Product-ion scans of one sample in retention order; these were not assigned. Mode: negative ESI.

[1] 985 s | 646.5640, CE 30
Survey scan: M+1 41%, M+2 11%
BEGIN PEAKS
[129.5495,0.82]
[163.1935,0.90]
[420.9839,1.00]
[533.2491,0.87]
END PEAKS

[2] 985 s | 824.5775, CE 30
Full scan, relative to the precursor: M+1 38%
BEGIN PEAKS
[100.9339,0.02]
[281.2487,1.00]
[282.2524,0.08]
[293.2505,0.04]
[460.3238,0.03]
[478.3265,0.07]
[742.5755,0.32]
[743.5812,0.05]
END PEAKS

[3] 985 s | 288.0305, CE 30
BEGIN PEAKS
[59.0138,1.00]
[185.9622,0.06]
[203.9730,0.12]
[227.9735,0.13]
[228.9807,0.04]
END PEAKS

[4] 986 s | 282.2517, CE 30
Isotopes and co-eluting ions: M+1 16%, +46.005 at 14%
BEGIN PEAKS
[89.9219,0.07]
[154.8045,0.07]
[178.8131,0.06]
[219.0134,0.07]
[282.2524,1.00]
END PEAKS

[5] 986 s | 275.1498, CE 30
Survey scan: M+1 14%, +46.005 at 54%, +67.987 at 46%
BEGIN PEAKS
[59.0140,1.00]
[88.9718,0.33]
[99.0448,0.37]
[113.0607,0.36]
[117.0351,0.29]
[143.0715,0.58]
[149.9779,0.36]
[232.7853,0.40]
[275.1529,0.83]
END PEAKS

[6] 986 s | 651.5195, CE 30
BEGIN PEAKS
[90.1480,0.83]
[121.6851,0.73]
[129.3260,0.96]
[380.9226,1.00]
END PEAKS

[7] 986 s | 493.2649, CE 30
BEGIN PEAKS
[59.0140,1.00]
[61.9884,0.79]
[66.9433,0.60]
[66.9575,0.55]
[100.9335,0.54]
[136.0246,0.57]
END PEAKS

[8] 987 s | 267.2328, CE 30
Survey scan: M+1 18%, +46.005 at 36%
BEGIN PEAKS
[119.8714,0.07]
[267.2327,1.00]
END PEAKS

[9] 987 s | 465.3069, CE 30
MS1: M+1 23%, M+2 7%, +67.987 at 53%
BEGIN PEAKS
[59.0137,1.00]
[170.1007,0.13]
[405.2874,0.40]
END PEAKS

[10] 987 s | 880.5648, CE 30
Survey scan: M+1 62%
BEGIN PEAKS
[267.2331,1.00]
[399.7276,0.05]
[466.3324,0.07]
[716.5594,0.57]
END PEAKS

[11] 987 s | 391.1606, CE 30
BEGIN PEAKS
[59.0138,1.00]
END PEAKS

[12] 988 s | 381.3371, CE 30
BEGIN PEAKS
[54.5432,0.16]
[67.5592,0.18]
[192.3027,0.16]
[217.0029,0.39]
[224.8197,0.17]
[377.6238,0.16]
[381.3338,1.00]
END PEAKS

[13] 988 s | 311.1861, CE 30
BEGIN PEAKS
[223.2086,1.00]
END PEAKS

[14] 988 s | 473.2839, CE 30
BEGIN PEAKS
[59.0139,0.29]
[85.3531,0.08]
[310.7348,0.08]
[473.2831,1.00]
END PEAKS

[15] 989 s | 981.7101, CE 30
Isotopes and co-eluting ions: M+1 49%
BEGIN PEAKS
[109.0802,0.04]
[154.0274,0.04]
[518.7445,0.04]
[848.7000,0.03]
[981.7128,1.00]
END PEAKS

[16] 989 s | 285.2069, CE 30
BEGIN PEAKS
[59.0139,1.00]
[87.0091,0.32]
[121.0296,0.42]
[260.8599,0.20]
[285.2089,0.64]
END PEAKS

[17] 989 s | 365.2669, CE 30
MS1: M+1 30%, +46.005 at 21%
BEGIN PEAKS
[54.6863,0.12]
[223.5177,0.12]
[283.2646,1.00]
[365.2694,0.24]
END PEAKS

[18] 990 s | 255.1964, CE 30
BEGIN PEAKS
[218.1137,0.06]
[255.1974,1.00]
END PEAKS

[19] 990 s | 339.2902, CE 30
BEGIN PEAKS
[175.5661,0.09]
[339.2898,1.00]
END PEAKS

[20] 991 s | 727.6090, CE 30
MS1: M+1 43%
BEGIN PEAKS
[281.2486,1.00]
[446.3037,0.04]
[464.3145,0.09]
END PEAKS

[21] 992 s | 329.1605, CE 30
BEGIN PEAKS
[59.0138,1.00]
[87.0086,0.30]
[143.0714,0.27]
[318.1467,0.16]
[329.1633,0.57]
END PEAKS

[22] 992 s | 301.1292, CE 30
BEGIN PEAKS
[59.0138,1.00]
[301.1270,0.34]
END PEAKS

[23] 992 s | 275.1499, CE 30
BEGIN PEAKS
[59.0139,0.87]
[68.9751,0.33]
[87.0081,0.55]
[99.0454,0.50]
[143.0718,0.42]
[197.0699,0.35]
[208.2002,0.40]
[275.1523,1.00]
END PEAKS

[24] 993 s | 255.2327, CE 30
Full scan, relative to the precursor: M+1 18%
BEGIN PEAKS
[255.1231,0.01]
[255.1608,0.01]
[255.1971,0.10]
[255.2325,1.00]
[255.2597,0.02]
[255.2868,0.01]
[255.3032,0.01]
END PEAKS

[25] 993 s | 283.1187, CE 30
BEGIN PEAKS
[282.2516,0.02]
[283.1565,0.01]
[283.1968,0.01]
[283.2642,1.00]
END PEAKS

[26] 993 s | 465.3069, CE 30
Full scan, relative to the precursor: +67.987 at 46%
BEGIN PEAKS
[59.0139,1.00]
[83.3220,0.13]
[87.0088,0.16]
[405.2866,0.20]
END PEAKS

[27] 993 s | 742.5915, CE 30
BEGIN PEAKS
[133.0508,0.02]
[279.1932,0.03]
[279.2330,1.00]
[280.2372,0.06]
[281.2485,0.81]
[282.2526,0.05]
[293.2495,0.05]
[295.2653,0.02]
[460.3181,0.03]
[462.3338,0.04]
[478.3303,0.07]
[480.3444,0.11]
END PEAKS

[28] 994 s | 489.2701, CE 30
BEGIN PEAKS
[59.0139,1.00]
[71.0035,0.37]
[195.7738,0.34]
[489.2752,0.72]
END PEAKS

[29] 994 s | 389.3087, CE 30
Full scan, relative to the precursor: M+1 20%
BEGIN PEAKS
[59.0138,1.00]
[87.0090,0.03]
[99.0451,0.03]
[292.2724,0.03]
END PEAKS

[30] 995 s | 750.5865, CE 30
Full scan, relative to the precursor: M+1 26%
BEGIN PEAKS
[93.5193,0.11]
[97.0651,0.11]
[141.0168,1.00]
[680.6982,0.13]
END PEAKS

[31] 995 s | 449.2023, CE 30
BEGIN PEAKS
[57.0346,0.67]
[59.0139,1.00]
[62.8930,0.58]
[194.7982,0.58]
[201.0027,0.59]
[275.2205,0.57]
[344.0941,0.61]
END PEAKS

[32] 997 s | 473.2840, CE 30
BEGIN PEAKS
[59.0138,0.33]
[85.0145,0.06]
[87.0089,0.09]
[143.0705,0.07]
[473.2824,1.00]
END PEAKS

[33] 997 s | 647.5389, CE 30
BEGIN PEAKS
[100.9342,1.00]
[384.9973,0.79]
END PEAKS

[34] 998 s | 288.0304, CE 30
BEGIN PEAKS
[59.0138,1.00]
[185.9640,0.04]
[203.9728,0.11]
[227.9729,0.17]
[228.9805,0.04]
END PEAKS

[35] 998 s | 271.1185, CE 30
BEGIN PEAKS
[87.0088,0.35]
[271.1192,1.00]
END PEAKS

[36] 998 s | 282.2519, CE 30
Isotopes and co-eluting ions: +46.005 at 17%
BEGIN PEAKS
[54.8555,0.07]
[66.5260,0.08]
[71.4762,0.06]
[74.4144,0.07]
[80.2553,0.06]
[86.4132,0.08]
[86.8279,0.07]
[190.0117,0.07]
[274.6538,0.07]
[282.2519,1.00]
END PEAKS

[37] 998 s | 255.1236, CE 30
BEGIN PEAKS
[113.0945,1.00]
END PEAKS

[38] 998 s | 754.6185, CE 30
BEGIN PEAKS
[93.1027,0.14]
[100.0295,0.16]
[112.9855,1.00]
[281.2491,0.78]
[282.2548,0.27]
END PEAKS

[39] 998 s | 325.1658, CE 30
BEGIN PEAKS
[59.0139,1.00]
END PEAKS

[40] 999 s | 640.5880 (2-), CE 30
BEGIN PEAKS
[241.2175,0.02]
[253.2173,0.03]
[270.2432,0.02]
[309.3162,0.03]
[354.3376,0.04]
[355.3214,0.16]
[356.3247,0.01]
[380.3535,0.02]
[398.3639,0.10]
[399.3658,0.01]
[410.3636,0.09]
[604.5687,0.01]
[622.5798,0.02]
[640.5884,1.00]
END PEAKS

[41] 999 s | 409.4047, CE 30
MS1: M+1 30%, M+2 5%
BEGIN PEAKS
[93.0535,0.03]
[126.0669,0.03]
[409.4049,1.00]
END PEAKS

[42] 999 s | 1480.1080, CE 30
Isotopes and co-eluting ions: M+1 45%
BEGIN PEAKS
[281.2484,1.00]
[281.2856,0.05]
[282.2537,0.07]
[306.3233,0.04]
[388.6688,0.03]
[446.0796,0.04]
[464.3174,0.08]
[728.5583,0.26]
[792.0351,0.03]
[847.2589,0.04]
[1132.0948,0.04]
END PEAKS

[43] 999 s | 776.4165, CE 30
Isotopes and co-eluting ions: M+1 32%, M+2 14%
BEGIN PEAKS
[114.1471,0.88]
[205.8272,0.91]
[228.2722,1.00]
[659.5640,0.96]
END PEAKS

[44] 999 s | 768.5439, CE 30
BEGIN PEAKS
[100.9339,0.19]
[127.0015,0.08]
[127.0409,0.04]
[158.9759,0.16]
[180.1117,0.05]
[307.2638,1.00]
[478.3327,0.08]
[640.5945,0.07]
[640.7404,0.04]
END PEAKS

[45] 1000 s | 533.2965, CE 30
BEGIN PEAKS
[59.0138,1.00]
[61.9882,0.55]
[113.0613,0.56]
[182.7915,0.47]
[195.8855,0.53]
[317.9456,0.53]
END PEAKS

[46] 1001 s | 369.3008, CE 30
BEGIN PEAKS
[53.7801,0.29]
[54.6060,0.33]
[56.2669,0.34]
[59.0137,0.81]
[92.8323,0.33]
[111.1826,0.30]
[132.6890,0.33]
[163.3086,0.32]
[330.4788,0.30]
[369.2954,1.00]
END PEAKS

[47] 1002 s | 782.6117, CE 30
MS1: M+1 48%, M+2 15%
BEGIN PEAKS
[119.7365,0.04]
[141.0168,1.00]
[308.2704,0.03]
[640.5894,0.19]
END PEAKS

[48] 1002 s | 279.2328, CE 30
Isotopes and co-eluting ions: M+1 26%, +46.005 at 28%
BEGIN PEAKS
[67.6450,0.08]
[279.2328,1.00]
END PEAKS

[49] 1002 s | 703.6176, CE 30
BEGIN PEAKS
[255.2341,0.22]
[265.2758,0.09]
[327.0915,0.11]
[399.3638,0.11]
[641.6005,0.12]
[642.5972,0.16]
[643.5995,1.00]
END PEAKS

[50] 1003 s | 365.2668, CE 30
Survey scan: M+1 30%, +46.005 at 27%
BEGIN PEAKS
[193.4917,0.20]
[210.9137,0.17]
[283.2639,1.00]
[365.2676,0.34]
END PEAKS

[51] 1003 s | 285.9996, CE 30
BEGIN PEAKS
[59.0138,1.00]
[212.9501,0.25]
[224.9404,0.23]
END PEAKS

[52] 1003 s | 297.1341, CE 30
BEGIN PEAKS
[121.0294,1.00]
END PEAKS

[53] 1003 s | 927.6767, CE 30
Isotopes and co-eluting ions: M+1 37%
BEGIN PEAKS
[126.7620,0.10]
[129.7246,0.09]
[141.0166,1.00]
[188.2478,0.10]
[771.6384,0.30]
END PEAKS

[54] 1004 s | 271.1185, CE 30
BEGIN PEAKS
[57.0345,0.34]
[59.0139,0.36]
[87.0088,0.35]
[271.1167,1.00]
END PEAKS

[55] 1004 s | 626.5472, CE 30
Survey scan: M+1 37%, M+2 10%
BEGIN PEAKS
[69.7078,0.88]
[73.6721,1.00]
[76.5763,0.76]
[83.8594,0.74]
[100.9335,0.76]
[112.1191,0.83]
[185.5607,0.77]
[573.9002,0.86]
END PEAKS

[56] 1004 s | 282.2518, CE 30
BEGIN PEAKS
[57.4559,0.07]
[64.6279,0.06]
[239.1998,0.07]
[269.3319,0.07]
[282.2520,1.00]
END PEAKS

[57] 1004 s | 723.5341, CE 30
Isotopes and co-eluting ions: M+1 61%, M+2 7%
BEGIN PEAKS
[100.9335,1.00]
[110.8624,0.07]
[158.9752,0.77]
[312.0344,0.07]
END PEAKS

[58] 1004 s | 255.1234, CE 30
BEGIN PEAKS
[173.0451,0.77]
[255.1246,1.00]
END PEAKS

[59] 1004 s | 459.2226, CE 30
BEGIN PEAKS
[52.0008,0.18]
[59.0137,1.00]
[61.9882,0.22]
[112.9860,0.25]
[302.7907,0.21]
[306.9941,0.18]
[459.2281,0.43]
END PEAKS

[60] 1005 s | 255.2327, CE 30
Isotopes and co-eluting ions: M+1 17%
BEGIN PEAKS
[87.0086,0.01]
[255.2324,1.00]
END PEAKS

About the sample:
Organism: Caenorhabditis elegans
Mass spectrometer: Thermo Orbitrap ID-X Tribrid
This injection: genotype: osm-8(dr170) mutant; method: negative mode lipidomics, C18; medium: NGM plates with OP50, 51 mM NaCl; material: whole worms (day 1 adults); time: day 1 adult; sample source: C.Elegans tissue
Title: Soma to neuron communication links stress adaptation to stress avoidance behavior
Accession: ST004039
